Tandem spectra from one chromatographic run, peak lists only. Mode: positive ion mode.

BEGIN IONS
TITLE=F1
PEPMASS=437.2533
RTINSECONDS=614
98.9836 100
267.1753 11
256.1595 5
435.3722 5
366.9728 4
212.0527 4
162.9929 3
195.1443 3
233.0270 3
435.2343 3
END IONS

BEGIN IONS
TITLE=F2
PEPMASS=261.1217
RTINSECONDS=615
201.0855 100
175.0577 85
217.1113 82
142.0470 73
179.0740 73
179.9414 64
192.0721 64
147.0781 58
END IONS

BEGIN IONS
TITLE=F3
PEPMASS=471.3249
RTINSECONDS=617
471.3293 100
468.5396 14
168.0398 8
148.0105 7
456.3557 7
429.2842 7
187.0370 6
427.2972 6
236.9979 6
428.9966 5
END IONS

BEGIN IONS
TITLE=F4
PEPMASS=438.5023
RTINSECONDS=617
438.5045 100
98.9840 18
116.9970 9
168.0340 7
177.1636 6
135.1179 6
161.1099 5
319.2184 5
371.1041 5
207.2114 5
END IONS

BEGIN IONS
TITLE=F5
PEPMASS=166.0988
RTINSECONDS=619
124.0866 100
166.0968 99
148.0832 6
122.0950 6
83.0589 5
151.0091 4
125.0900 4
149.0915 4
125.0675 4
END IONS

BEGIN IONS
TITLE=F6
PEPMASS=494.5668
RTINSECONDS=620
494.5687 100
492.5773 8
368.9897 5
281.2972 4
239.9864 4
256.1446 3
318.1703 3
274.7915 3
492.5237 3
175.1460 3
END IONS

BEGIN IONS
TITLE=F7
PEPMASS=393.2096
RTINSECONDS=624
393.2081 100
226.9520 24
158.9611 12
322.2210 10
90.9790 9
169.0350 7
391.1887 7
391.2245 6
173.9928 6
391.1629 6
END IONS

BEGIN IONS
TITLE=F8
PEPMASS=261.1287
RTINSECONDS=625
261.1297 100
126.0274 7
158.9736 5
219.1304 5
259.1127 5
218.1325 4
232.0268 4
193.1376 4
END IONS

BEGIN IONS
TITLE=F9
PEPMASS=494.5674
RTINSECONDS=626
494.5642 100
243.2872 6
233.0267 6
151.0977 5
158.9646 5
175.0318 5
190.9772 5
492.5619 3
90.9766 3
231.7994 3
END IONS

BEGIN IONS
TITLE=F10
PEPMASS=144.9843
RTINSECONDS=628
121.9653 100
131.9607 38
144.9808 14
122.9680 4
END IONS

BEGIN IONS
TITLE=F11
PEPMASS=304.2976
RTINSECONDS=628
304.2942 100
212.2407 99
190.0152 36
168.0398 35
195.0849 27
104.0087 23
172.9904 23
155.9776 21
149.1005 18
169.0349 18
END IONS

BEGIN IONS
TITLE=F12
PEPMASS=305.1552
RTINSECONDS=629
305.1551 100
168.0459 7
190.0217 7
164.0500 6
91.0544 5
247.1521 5
90.9764 5
237.9890 4
155.9648 4
87.9782 4
END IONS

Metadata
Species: Homo sapiens
Acquired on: maXis
Study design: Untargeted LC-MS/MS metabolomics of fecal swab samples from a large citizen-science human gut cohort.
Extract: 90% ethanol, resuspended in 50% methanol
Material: feces
Clinical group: unhealthy (not otherwise specified)
Data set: AmericanGut3K dataset
MassIVE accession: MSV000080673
